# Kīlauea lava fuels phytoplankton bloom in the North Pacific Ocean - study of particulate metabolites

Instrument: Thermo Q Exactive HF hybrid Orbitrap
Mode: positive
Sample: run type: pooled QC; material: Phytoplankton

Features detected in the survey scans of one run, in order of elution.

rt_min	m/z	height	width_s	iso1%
7.84	99.0141	4.8e4	4	-
7.85	111.0206	8.3e5	3	-
7.85	141.9835	1.1e5	3	-
7.85	111.5380	5.5e4	16	-
7.85	276.0149	4.8e4	9	-
7.85	222.5744	6.5e4	9	-
7.86	102.0275	7.0e4	5	-
7.88	244.9575	1.1e5	2	-
7.88	254.9862	5.1e4	10	-
7.88	90.0089	4.9e4	14	-
7.89	225.0547	4.4e4	3	-
7.89	262.2378	9.0e4	12	-
7.90	95.0496	2.4e5	4	-
7.90	265.1040	9.9e4	4	-
7.91	222.5764	5.6e4	3	-
7.92	227.9828	1.9e5	566	-
7.92	300.2170	1.7e5	3	17
7.92	141.9836	1.2e5	5	-
7.92	244.2272	6.9e4	19	-
7.92	208.5965	5.1e4	3	-
7.93	272.1857	4.9e5	3	16
7.93	156.9907	4.3e5	2	-
7.93	195.1380	1.2e5	4	-
7.94	303.8838	2.2e5	2	-
7.94	170.4694	9.2e4	3	-
7.94	287.3969	6.1e4	2	-
7.94	494.8120	5.7e4	5	-
7.94	277.1410	5.5e4	4	-
7.94	190.9826	4.6e4	3	-
7.94	186.9810	4.6e4	6	-
7.94	99.0141	6.2e4	10	-
7.95	348.2017	1.3e5	3	-
7.95	370.2590	7.2e4	4	-
7.96	95.0496	2.0e5	3	-
7.96	353.1572	5.3e4	3	-
7.96	317.2113	5.1e4	4	-
7.96	198.1853	2.6e5	3	13
7.96	289.2486	2.2e5	3	-
7.96	180.1747	1.6e5	3	-
7.96	163.1481	7.0e4	2	-
7.96	245.1748	7.0e4	3	-
7.96	181.1587	4.8e4	4	-
7.97	266.1727	3.0e5	3	10
7.97	94.5460	2.6e5	103	-
7.97	102.0272	6.1e4	4	-
7.97	208.1697	4.9e4	2	-
7.97	182.5991	4.3e4	2	-
7.97	156.9906	3.3e5	2	-
7.97	222.5754	6.8e4	4	-
7.97	221.0768	4.5e4	4	-
7.97	152.1434	4.4e4	2	-
7.97	227.1642	4.3e4	4	-
7.98	358.1749	1.3e5	3	-
7.98	236.0856	7.0e4	3	-
7.98	209.1536	4.6e4	8	-
7.98	111.5379	5.6e4	4	-
7.98	312.1695	4.9e4	3	-
7.99	156.9907	3.7e5	2	-
7.99	110.0285	4.1e4	9	-
8.00	231.1592	1.0e5	3	-
8.00	141.9836	9.0e4	6	-
8.00	351.1592	8.1e4	3	-
8.00	359.1812	5.9e4	4	-
8.00	246.9545	4.7e4	6	-
8.00	176.0833	4.1e4	3	-
8.01	111.0206	9.1e5	7	-
8.01	196.5966	5.9e4	2	-
8.01	226.9912	4.7e4	14	-
8.01	274.0897	5.9e4	10	-
8.02	180.0730	2.2e5	14	20
8.02	254.9862	4.6e4	15	-
8.02	228.2323	3.9e4	20	-
8.02	188.5634	3.0e5	4	-
8.02	133.5301	4.5e4	5	-
8.02	101.0795	4.3e4	18	-
8.03	156.9907	3.7e5	7	-
8.03	215.0895	1.3e5	19	-
8.03	293.9995	9.6e4	11	-
8.03	198.0172	6.4e4	15	-
8.03	102.0918	9.8e4	74	-
8.03	372.0634	4.8e4	13	-
8.04	95.0496	3.6e5	5	-
8.04	311.1363	5.9e4	3	-
8.04	142.0039	4.3e4	15	-
8.04	190.0583	5.1e4	15	-
8.04	160.0229	4.9e4	19	-
8.05	111.5380	4.9e4	2	-
8.05	112.0376	4.0e4	8	-
8.05	111.0205	8.6e5	1	-
8.05	262.0496	4.1e4	19	-
8.07	99.0141	5.8e4	5	-
8.07	111.0206	7.9e5	4	-
8.07	193.1021	5.9e4	4	-
8.08	344.2069	5.6e4	3	-
8.08	179.1067	3.9e4	47	-
8.08	219.1873	8.2e4	3	-
8.09	169.0088	7.0e4	13	-
8.09	428.2677	4.1e4	1	-
8.10	286.9420	1.8e5	497	-
8.10	99.0141	5.8e4	4	-
8.11	141.9836	8.6e4	7	-
8.11	195.1017	5.3e4	28	-
8.11	249.1850	6.2e4	3	-
8.11	331.1905	6.0e4	3	-
8.11	111.0236	3.9e4	6	-
8.12	432.2803	3.9e4	4	-
8.12	430.2834	9.1e4	5	-
8.13	111.5380	4.1e4	4	-
8.14	267.1956	7.4e4	4	-
8.14	290.9636	5.1e4	166	-
8.15	103.5323	4.7e4	12	-
8.15	530.3329	4.0e4	2	-
8.15	110.0125	4.0e4	5	-
8.16	156.9907	2.8e5	2	-
8.16	188.5634	2.1e5	2	-
8.16	295.2269	1.6e5	6	26
8.16	99.0141	5.8e4	3	-
8.16	102.0413	7.4e4	16	-
8.17	102.0275	8.3e4	7	-
8.17	90.0088	4.7e4	7	-
8.18	188.5635	2.3e5	4	-
8.18	141.9835	6.9e4	3	-
8.18	111.5376	4.1e4	4	-
8.19	199.1693	9.0e4	2	-
8.20	181.1588	4.8e4	4	-
8.20	331.2481	2.8e5	3	23
8.21	95.0496	2.7e5	8	-
8.21	313.2374	1.2e5	5	20
8.21	353.2300	7.7e4	3	-
8.21	156.9841	7.4e5	661	-
8.21	183.1358	5.9e4	21	-
8.21	337.8570	3.9e4	86	-
8.22	141.9835	6.9e4	2	-
8.22	283.1418	5.4e4	18	-
8.23	111.5378	5.0e4	8	-
8.23	172.1152	4.7e4	22	-
8.24	225.1962	2.7e5	20	-
8.24	223.1626	1.9e5	24	19
8.24	169.0088	6.7e4	4	-
8.24	184.1329	4.1e4	24	-
8.25	222.5770	6.0e4	3	-
8.25	277.1071	5.0e4	3	-
8.26	293.2112	5.2e4	3	-
8.26	111.0206	8.1e5	8	-
8.26	141.9835	6.2e4	2	-
8.27	169.0087	6.2e4	2	-
8.27	188.5635	2.0e5	9	-
8.27	552.2656	4.7e4	2	-
8.28	285.1375	7.2e4	21	-
8.28	102.0264	6.4e4	18	-
8.28	102.0417	8.0e4	3	-
8.28	222.5749	6.3e4	5	-
8.28	122.5576	4.0e4	13	-
8.29	226.1995	5.3e4	17	-
8.30	99.0140	5.7e4	5	-
8.30	254.9862	4.0e4	37	-
8.31	116.0530	1.1e5	24	-
8.31	125.0455	4.3e4	8	-
8.32	183.1396	1.1e5	21	-
8.32	327.1803	4.6e4	3	-
8.34	141.9836	7.7e4	3	-
8.34	181.0902	7.2e4	16	-
8.34	95.0496	2.2e5	5	-
8.34	168.0099	8.5e4	286	-
8.35	90.0087	4.2e4	3	-
8.36	141.9836	6.9e4	2	-
8.37	103.0344	3.9e4	30	-
8.38	111.0206	7.6e5	6	-
8.39	111.5380	5.2e4	11	-
8.41	95.0497	2.1e5	37	-
8.41	131.0351	4.7e4	18	-
8.41	157.9874	3.8e4	140	-
8.41	141.9836	7.2e4	2	-
8.42	188.5634	1.6e5	2	-
8.42	156.9907	3.1e5	9	-
8.43	141.9834	6.0e4	2	-
8.44	102.0275	6.5e4	9	-
8.44	415.2329	5.6e4	2	-
8.45	293.2112	5.3e4	2	-
8.45	450.2700	5.3e4	3	-
8.45	111.0206	8.0e5	1	-
8.45	228.1960	6.5e5	8	-
8.46	197.0202	8.3e4	47	-
8.47	229.1994	9.2e4	8	-
8.47	126.5423	4.8e4	29	-
8.47	111.0206	7.7e5	3	-
8.47	214.9863	8.2e4	79	-
8.47	141.9836	7.2e4	5	-
8.47	200.9913	5.5e4	12	-
8.47	211.1694	4.8e4	9	-
8.48	188.5635	1.9e5	11	-
8.48	331.2481	1.1e5	3	-
8.48	313.2375	7.0e4	3	-
8.48	295.2270	5.6e4	2	-
8.48	250.1779	4.6e4	6	-
8.49	222.5768	5.9e4	4	-
8.49	193.1589	4.1e4	8	-
8.49	265.1800	1.1e5	3	-
8.49	268.1544	5.4e4	10	-
8.49	90.0089	4.1e4	4	-
8.52	269.2113	1.4e5	7	23
8.53	295.1907	4.6e4	3	-
8.53	299.1855	4.5e4	2	-
8.53	102.0276	8.7e4	10	-
8.53	122.5386	4.2e4	4	-
8.53	144.9708	3.9e4	4	-
8.54	316.2485	5.0e4	3	-
8.54	111.0206	7.9e5	5	-
8.54	90.0089	4.4e4	6	-
8.55	172.1697	3.0e5	3	10
8.55	99.0142	4.7e4	4	-
8.55	102.0411	8.1e4	18	-
8.55	276.0150	7.9e4	6	-
8.55	122.5565	4.1e4	10	-
8.55	110.0281	4.0e4	9	-
8.56	235.1330	4.8e4	7	-
8.58	258.2066	7.2e4	2	-
8.58	99.0141	5.6e4	3	-
8.58	240.1960	5.4e4	2	-
8.59	111.5381	6.0e4	11	-
8.59	328.2121	4.7e4	4	-
8.60	156.9907	3.5e5	6	-
8.60	141.9836	8.6e4	7	-
8.60	328.1645	6.3e4	3	-
8.60	200.9913	5.1e4	6	-
8.60	214.9833	4.2e4	61	-
8.61	333.1674	1.2e5	3	-
8.61	356.2434	1.2e5	3	24
8.61	293.1749	5.1e4	4	-
8.62	237.1123	1.0e5	3	-
8.62	222.5746	6.5e4	8	-
8.62	131.0351	5.4e4	6	-
8.63	209.1174	1.0e5	3	-
8.63	317.1962	7.1e4	2	-
8.63	284.0412	4.2e4	8	-
8.63	90.0089	3.8e4	8	-
8.63	255.1229	9.9e4	3	-
8.63	141.0139	9.1e4	311	-
8.63	365.1751	8.2e4	3	-
8.64	245.1750	1.3e5	3	-
8.64	203.6045	5.6e4	3	-
8.64	715.0642	4.2e4	57	-
8.64	114.0175	4.0e4	8	-
8.64	111.0206	8.4e5	6	-
8.64	156.9907	3.1e5	1	-
8.64	271.0030	6.0e4	8	-
8.64	198.0172	5.9e4	30	-
8.66	295.2270	1.2e5	3	34
8.67	111.0235	4.7e4	2	-
8.67	169.0087	6.2e4	2	-
8.67	200.9908	4.3e4	2	-
8.67	269.1749	3.9e4	3	-
8.68	331.2481	2.3e5	3	21
8.68	353.2300	1.1e5	3	-
8.68	313.2375	9.9e4	3	-
8.68	141.9835	7.5e4	4	-
8.69	257.1749	4.4e4	3	-
8.71	111.0205	8.1e5	2	-
8.71	122.5383	3.8e4	4	-
8.71	343.2957	1.7e5	3	24
8.71	99.0140	6.3e4	2	-
8.72	219.6069	3.9e4	2	-
8.72	141.9834	6.6e4	4	-
8.72	295.1906	6.5e4	3	-
8.73	156.9907	3.1e5	4	-
8.73	188.5635	2.0e5	9	-
8.73	277.1800	7.7e4	3	-
8.74	141.9837	6.8e4	6	-
8.74	222.5751	6.3e4	6	-
8.74	131.0351	4.6e4	9	-
8.75	303.8839	5.8e4	2	-
8.76	111.0206	9.1e5	10	-
8.76	387.1804	2.1e5	3	26
8.77	404.2071	1.8e5	3	29
8.77	432.2385	8.5e4	3	37
8.79	102.0275	6.8e4	5	-
8.81	156.9907	3.1e5	5	-
8.81	188.5635	1.8e5	3	-
8.81	90.0089	4.3e4	4	-
8.81	195.1017	1.0e5	18	-
8.81	169.0088	6.6e4	8	-
8.81	269.2112	5.3e4	5	-
8.81	167.0703	4.6e4	15	-
8.82	102.0917	6.7e4	5	-
8.82	213.1849	4.5e4	4	-
8.84	99.0141	4.0e4	3	-
8.85	141.9834	5.1e4	3	-
8.85	222.5760	6.6e4	8	-
8.86	90.0088	4.3e4	7	-
8.87	186.1853	6.6e4	5	-
8.87	99.0140	5.3e4	2	-
8.88	92.5228	4.1e4	13	-
8.88	274.2741	9.5e5	5	17
8.88	141.9835	6.3e4	2	-
8.88	200.9913	5.5e4	15	-
8.89	99.0137	4.1e4	3	-
8.89	131.0350	3.9e4	3	-
8.90	230.2480	6.2e4	5	-
8.90	295.1905	5.5e5	3	18
8.90	277.1800	4.2e5	3	20
8.90	156.9906	2.7e5	4	-
8.90	335.1829	6.7e4	2	-
8.90	249.1850	6.2e4	4	-
8.90	217.1043	4.3e4	4	-
8.91	358.2589	8.3e4	3	-
8.91	313.2011	6.2e4	3	-
8.91	131.0351	4.3e4	6	-
8.91	137.0598	4.3e4	6	-
8.91	267.1591	8.4e4	3	-
8.93	102.0917	8.3e4	9	-
8.93	141.9834	5.7e4	3	-
8.94	111.0206	7.9e5	5	-
8.94	99.0141	4.9e4	7	-
8.95	111.5379	4.5e4	10	-
8.95	309.1696	4.0e4	2	-
8.95	307.2268	6.1e4	3	-
8.95	267.1955	6.0e4	5	-
8.96	193.1000	1.1e5	4	-
8.96	244.2272	5.8e4	4	-
8.96	713.0672	4.3e4	58	-
8.96	304.6905	4.1e4	52	-
8.96	215.0894	8.3e4	39	-
8.96	102.0276	7.8e4	5	-
8.97	102.0420	7.1e4	6	-
8.97	164.1009	4.3e4	3	-
8.97	328.8370	4.3e4	100	-
8.98	193.1021	2.3e5	3	21
8.98	315.1880	1.5e5	3	-
8.98	134.0904	1.3e5	3	-
8.98	249.1487	8.8e4	4	-
8.98	209.0768	8.0e4	11	-
8.98	311.1854	6.8e4	4	-
8.98	135.0966	7.5e5	3	13
8.98	192.0958	6.6e5	3	-
8.98	359.2429	1.7e5	3	24
8.98	136.1006	6.7e4	4	-
8.98	355.1752	4.7e4	5	-
8.98	191.0895	4.0e4	2	-
8.99	313.1788	2.2e5	3	-
8.99	231.1381	9.9e4	3	-
8.99	307.0966	7.8e4	3	-
8.99	132.0037	7.8e4	635	-
8.99	104.5324	6.3e4	24	-
9.00	156.9907	2.9e5	5	-
9.00	221.0768	7.3e4	9	-
9.01	169.0088	7.7e4	29	-
9.01	131.0351	5.0e4	4	-
9.02	111.0206	8.4e5	5	-
9.02	156.9907	2.8e5	4	-
9.03	99.0141	6.2e4	3	-
9.03	269.2113	5.0e4	4	-
9.04	102.0411	8.0e4	4	-
9.04	102.0259	6.1e4	41	-
9.04	115.5574	4.5e4	8	-
9.04	188.5635	1.9e5	14	-
9.04	291.1228	1.0e5	3	-
9.04	273.1045	4.7e4	4	-
9.04	303.8838	4.3e4	5	-
9.04	130.1592	4.3e4	42	-
9.04	110.0281	3.9e4	11	-
9.05	143.0109	2.7e5	415	-
9.05	90.0089	4.5e4	6	-
9.06	111.5411	4.1e5	38	-
9.06	157.0285	2.1e5	374	-
9.06	181.0478	1.7e5	93	-
9.06	222.5752	8.9e4	6	-
9.06	113.0359	1.2e5	7	-
9.06	111.5381	9.4e4	4	-
9.06	102.0917	8.7e4	5	-
9.07	118.0473	4.2e4	3	-
9.07	274.0348	4.2e4	3	-
9.07	133.5301	4.1e4	13	-
9.07	214.9863	8.5e4	16	-
9.07	256.2634	5.6e4	3	-
9.07	260.9356	3.9e4	17	-
9.08	318.2812	8.9e4	4	-
9.08	184.0374	7.5e4	248	-
9.08	131.0351	6.0e4	5	-
9.08	94.5460	2.7e5	42	-
9.08	99.0138	4.4e4	4	-
9.08	168.9987	3.9e4	26	-
9.09	97.0765	4.4e4	8	-
9.10	225.0296	2.3e5	491	-
9.10	186.2217	1.0e5	5	-
9.10	212.0324	9.6e4	370	-
9.10	200.9913	5.9e4	16	-
9.12	102.0917	7.0e4	4	-
9.12	111.0206	7.8e5	7	-
9.12	272.2221	1.8e5	3	22
9.12	254.2116	1.1e5	2	-
9.12	208.6148	5.5e4	3	-
9.13	188.5634	1.6e5	4	-
9.13	209.1901	1.5e5	3	-
9.13	255.1956	5.5e4	3	-
9.13	339.3009	4.0e4	2	-
9.14	393.2862	7.5e5	3	22
9.14	376.2597	5.4e5	3	28
9.14	421.3175	1.2e5	3	-
9.14	309.1697	6.9e4	3	-
9.14	398.2417	6.3e4	3	-
